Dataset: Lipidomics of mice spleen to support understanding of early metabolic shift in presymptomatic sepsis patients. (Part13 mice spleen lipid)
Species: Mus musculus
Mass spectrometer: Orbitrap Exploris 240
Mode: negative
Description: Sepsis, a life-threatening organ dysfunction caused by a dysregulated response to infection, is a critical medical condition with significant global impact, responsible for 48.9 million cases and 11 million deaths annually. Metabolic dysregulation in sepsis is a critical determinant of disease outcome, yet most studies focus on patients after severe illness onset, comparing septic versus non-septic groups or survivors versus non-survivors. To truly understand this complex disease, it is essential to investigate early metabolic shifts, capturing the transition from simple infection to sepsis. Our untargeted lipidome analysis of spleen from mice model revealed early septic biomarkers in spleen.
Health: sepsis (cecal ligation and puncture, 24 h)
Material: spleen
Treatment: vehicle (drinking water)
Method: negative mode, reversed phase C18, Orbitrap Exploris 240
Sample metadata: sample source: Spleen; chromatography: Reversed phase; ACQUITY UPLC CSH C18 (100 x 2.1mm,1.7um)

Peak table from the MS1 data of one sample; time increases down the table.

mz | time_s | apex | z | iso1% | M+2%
969.101 | 409 | 2.3e5 | - | - | -
352.853 | 409 | 1.9e5 | - | - | -
1036.096 | 409 | 1.8e5 | 1 | 91 | -
820.064 | 409 | 1.8e5 | - | - | -
918.547 | 410 | 7.7e5 | 1 | 52 | 21
980.517 | 410 | 4.2e5 | 1 | 66 | 24
840.531 | 410 | 3.1e5 | 1 | 49 | 37
956.151 | 411 | 5.7e5 | 1 | 87 | 70
801.128 | 411 | 2.6e5 | 1 | 74 | -
1048.505 | 411 | 2.3e5 | - | - | -
875.145 | 411 | 2.2e5 | - | - | -
850.112 | 411 | 1.6e5 | 1 | 79 | 40
929.131 | 412 | 5.9e5 | 1 | 85 | 109
947.177 | 412 | 4.0e5 | 1 | 75 | -
299.002 | 412 | 3.8e5 | - | - | -
770.512 | 412 | 1.0e6 | 1 | 53 | 18
1038.078 | 412 | 6.6e5 | 1 | 84 | 65
968.101 | 412 | 3.7e5 | - | - | -
1011.128 | 413 | 5.9e5 | 1 | 49 | 27
818.516 | 413 | 2.8e5 | 1 | 46 | 13
261.892 | 413 | 2.4e5 | - | - | -
950.176 | 413 | 1.6e5 | - | - | -
1028.050 | 414 | 6.7e5 | 1 | 84 | 107
1018.022 | 414 | 2.4e5 | 1 | 81 | -
880.486 | 414 | 1.6e5 | 1 | 47 | -
1020.018 | 414 | 2.9e5 | 1 | 73 | 65
205.840 | 415 | 3.8e5 | - | - | -
341.049 | 415 | 2.9e5 | 1 | 14 | -
207.837 | 416 | 4.4e5 | - | - | -
958.072 | 416 | 2.4e5 | 1 | 70 | -
956.072 | 416 | 1.9e5 | - | - | -
303.939 | 416 | 1.7e5 | - | - | -
263.889 | 416 | 1.6e5 | - | - | -
1104.066 | 417 | 1.8e5 | 1 | 72 | 53
1026.067 | 418 | 1.7e5 | 1 | 91 | -
782.637 | 420 | 1.4e6 | 1 | 44 | 13
810.528 | 420 | 3.0e5 | 1 | 49 | 16
1083.157 | 420 | 2.1e5 | 1 | 76 | 67
1081.166 | 420 | 1.9e5 | 1 | 91 | -
967.173 | 422 | 3.0e5 | 1 | 86 | 93
944.562 | 422 | 1.6e5 | 1 | 58 | -
877.124 | 422 | 4.3e5 | 1 | 83 | 67
502.137 | 422 | 2.3e5 | 1 | 31 | 70
494.106 | 422 | 1.8e5 | - | - | -
221.842 | 423 | 5.5e5 | - | - | -
856.510 | 423 | 5.3e5 | 1 | 53 | -
918.481 | 423 | 4.3e5 | 1 | 47 | 18
986.468 | 423 | 2.3e5 | 1 | 58 | 24
219.845 | 423 | 9.0e5 | - | - | -
924.498 | 423 | 1.9e5 | 1 | 53 | 17
979.450 | 423 | 1.8e5 | 1 | 62 | -
255.822 | 424 | 2.3e5 | - | - | -
257.819 | 424 | 2.2e5 | - | - | -
492.109 | 424 | 2.1e5 | - | - | -
734.497 | 424 | 2.0e5 | 1 | 54 | -
836.581 | 425 | 4.8e5 | 1 | 59 | 14
902.590 | 425 | 4.3e5 | 1 | 54 | 15
766.515 | 429 | 2.1e5 | - | - | -
950.068 | 429 | 1.7e5 | - | - | -
888.059 | 429 | 9.0e5 | 1 | 56 | 61
886.060 | 429 | 6.3e5 | 1 | 65 | -
816.233 | 429 | 2.4e5 | - | - | -
916.146 | 430 | 1.3e6 | 1 | 71 | 53
844.531 | 430 | 5.7e5 | 1 | 48 | 16
859.198 | 430 | 4.7e5 | - | - | -
906.502 | 430 | 3.5e5 | 1 | 49 | 17
720.222 | 430 | 3.0e5 | 1 | 58 | 58
920.164 | 430 | 2.4e5 | 1 | 81 | 109
710.193 | 430 | 2.3e5 | 1 | 40 | 70
894.091 | 430 | 2.0e5 | 1 | 68 | -
860.199 | 431 | 4.2e5 | 1 | 87 | 50
974.488 | 431 | 2.5e5 | 1 | 43 | -
912.517 | 431 | 2.0e5 | 1 | 46 | -
931.202 | 431 | 2.0e5 | 1 | 73 | 39
904.125 | 431 | 2.0e5 | 1 | 74 | -
930.199 | 431 | 2.0e5 | - | - | -
952.053 | 431 | 1.8e5 | 1 | 77 | 85
730.250 | 431 | 1.7e5 | 1 | 52 | 32
815.232 | 431 | 3.6e5 | - | - | -
956.102 | 431 | 3.4e5 | 1 | 79 | 99
948.069 | 431 | 3.0e5 | 1 | 63 | -
901.245 | 431 | 2.6e5 | 1 | 71 | 45
946.071 | 431 | 2.6e5 | 1 | 65 | -
931.146 | 431 | 2.6e5 | - | - | -
701.297 | 431 | 2.5e5 | 1 | 63 | 33
933.134 | 431 | 2.3e5 | 1 | 86 | 70
817.229 | 431 | 1.9e5 | 1 | 46 | 30
937.177 | 432 | 2.3e5 | 1 | 82 | 69
962.080 | 432 | 1.7e5 | 1 | 56 | 74
932.148 | 433 | 2.6e5 | - | - | -
1008.147 | 433 | 2.5e5 | - | - | -
863.161 | 433 | 5.1e5 | 1 | 79 | 78
585.328 | 433 | 3.5e5 | 1 | 51 | -
736.492 | 433 | 2.2e5 | 1 | 53 | 19
728.108 | 434 | 4.5e5 | 1 | 74 | 32
943.506 | 434 | 1.8e5 | 1 | 53 | 50
969.511 | 434 | 1.8e5 | 1 | 86 | -
953.536 | 435 | 1.5e6 | 1 | 49 | 15
817.158 | 435 | 1.1e6 | - | - | -
1015.507 | 435 | 7.6e5 | 1 | 56 | 21
727.107 | 435 | 5.8e5 | - | - | -
803.103 | 435 | 5.4e5 | 1 | 78 | 59
1083.494 | 435 | 4.2e5 | 1 | 57 | -
1021.522 | 435 | 3.7e5 | 1 | 57 | -
985.471 | 435 | 1.7e5 | - | - | -
818.158 | 435 | 9.5e5 | 1 | 83 | 40
1001.519 | 435 | 2.6e5 | 1 | 50 | -
1005.493 | 435 | 1.6e5 | 1 | 47 | -
801.126 | 436 | 2.7e5 | - | - | -
983.517 | 436 | 2.6e5 | - | - | -
802.126 | 436 | 2.3e5 | - | - | -
1030.466 | 436 | 1.7e5 | - | - | -
313.078 | 438 | 5.0e5 | 1 | 24 | -
877.214 | 438 | 4.7e5 | 1 | 87 | 73
830.494 | 438 | 4.2e5 | - | - | -
371.066 | 438 | 3.4e5 | 1 | 32 | 23
1027.231 | 438 | 3.1e5 | 1 | 84 | 93
491.359 | 438 | 2.5e5 | - | - | -
231.932 | 438 | 1.9e5 | - | - | -
297.047 | 439 | 3.9e5 | 1 | 28 | 17
223.028 | 439 | 6.9e5 | - | - | -
817.534 | 439 | 3.8e5 | - | - | -
760.513 | 439 | 3.8e5 | 1 | 55 | -
884.517 | 439 | 2.5e5 | - | - | -
946.493 | 439 | 1.6e5 | - | - | -
803.196 | 440 | 8.2e5 | - | - | -
804.197 | 440 | 7.4e5 | 1 | 69 | 40
890.251 | 440 | 2.7e5 | 1 | 75 | 46
892.464 | 440 | 2.6e5 | 1 | 50 | -
940.539 | 440 | 2.3e5 | 1 | 58 | 28
831.496 | 440 | 2.3e5 | - | - | -
879.526 | 440 | 1.8e5 | 1 | 35 | -
889.250 | 441 | 2.8e5 | - | - | -
1086.475 | 441 | 2.3e5 | 1 | 49 | 21
1017.485 | 441 | 2.2e5 | 1 | 54 | -
956.517 | 441 | 1.1e6 | 1 | 55 | 19
816.531 | 441 | 7.1e5 | - | - | -
1024.504 | 441 | 5.1e5 | 1 | 59 | 16
818.530 | 441 | 3.4e5 | 1 | 38 | -
843.549 | 441 | 3.0e5 | - | - | -
910.522 | 441 | 2.6e5 | - | - | -
962.533 | 442 | 4.8e5 | 1 | 55 | 19
878.522 | 442 | 3.7e5 | - | - | -
1092.493 | 442 | 2.0e5 | 1 | 55 | 23
1031.536 | 442 | 1.8e5 | - | - | -
911.570 | 443 | 4.0e5 | 1 | 64 | 22
967.173 | 443 | 2.3e5 | - | - | -
968.174 | 443 | 2.3e5 | 1 | 85 | -
221.025 | 443 | 7.6e5 | 1 | 7 | -
512.167 | 443 | 2.0e5 | 1 | 34 | 36
256.955 | 444 | 7.7e5 | - | - | -
210.950 | 445 | 8.7e5 | - | - | -
493.242 | 445 | 5.1e5 | 1 | 30 | -
720.496 | 445 | 3.8e5 | 1 | 59 | 20
217.866 | 445 | 2.1e5 | - | - | -
229.921 | 445 | 1.7e5 | - | - | -
219.845 | 446 | 6.2e5 | - | - | -
878.590 | 447 | 4.1e5 | - | - | -
221.842 | 447 | 3.6e5 | - | - | -
261.892 | 447 | 1.7e5 | - | - | -
215.868 | 447 | 3.1e5 | - | - | -
205.840 | 447 | 2.6e5 | - | - | -
346.018 | 447 | 2.2e5 | - | - | -
607.138 | 447 | 1.7e5 | - | - | -
207.837 | 448 | 3.1e5 | - | - | -
912.030 | 448 | 2.4e5 | 1 | 67 | -
892.172 | 449 | 5.3e5 | - | - | -
958.054 | 449 | 2.9e5 | 1 | 85 | -
914.026 | 449 | 2.8e5 | 1 | 45 | -
899.183 | 450 | 1.4e6 | 1 | 48 | 25
920.561 | 450 | 6.5e5 | - | - | -
960.050 | 450 | 4.1e5 | 1 | 54 | -
983.536 | 450 | 2.4e5 | - | - | -
956.052 | 450 | 2.0e5 | - | - | -
203.074 | 450 | 4.1e5 | - | - | -
988.550 | 450 | 2.2e5 | - | - | -
977.129 | 450 | 1.8e5 | - | - | -
772.528 | 450 | 1.7e5 | - | - | -
749.580 | 451 | 1.3e6 | 1 | 38 | -
859.185 | 451 | 9.4e5 | 1 | 77 | 79
952.051 | 451 | 5.0e5 | 1 | 90 | 96
968.085 | 451 | 4.5e5 | 1 | 71 | 84
930.113 | 451 | 4.3e5 | - | - | -
920.082 | 451 | 2.5e5 | - | - | -
227.492 | 451 | 1.8e5 | - | - | -
942.021 | 451 | 1.7e5 | - | - | -
861.549 | 452 | 1.2e6 | 1 | 49 | 20
982.087 | 452 | 3.1e5 | 1 | 83 | 104
521.083 | 452 | 2.9e5 | - | - | -
918.207 | 452 | 2.8e5 | - | - | -
857.516 | 452 | 2.5e5 | - | - | -
920.206 | 452 | 2.4e5 | - | - | -
842.547 | 452 | 2.3e5 | - | - | -
858.187 | 452 | 1.8e5 | - | - | -
580.495 | 452 | 9.4e5 | 1 | 42 | -
962.081 | 452 | 6.6e5 | 1 | 83 | 84
921.565 | 452 | 3.7e5 | - | - | -
567.088 | 452 | 2.6e5 | - | - | -
570.467 | 452 | 2.4e5 | - | - | -
881.153 | 452 | 2.4e5 | - | - | -
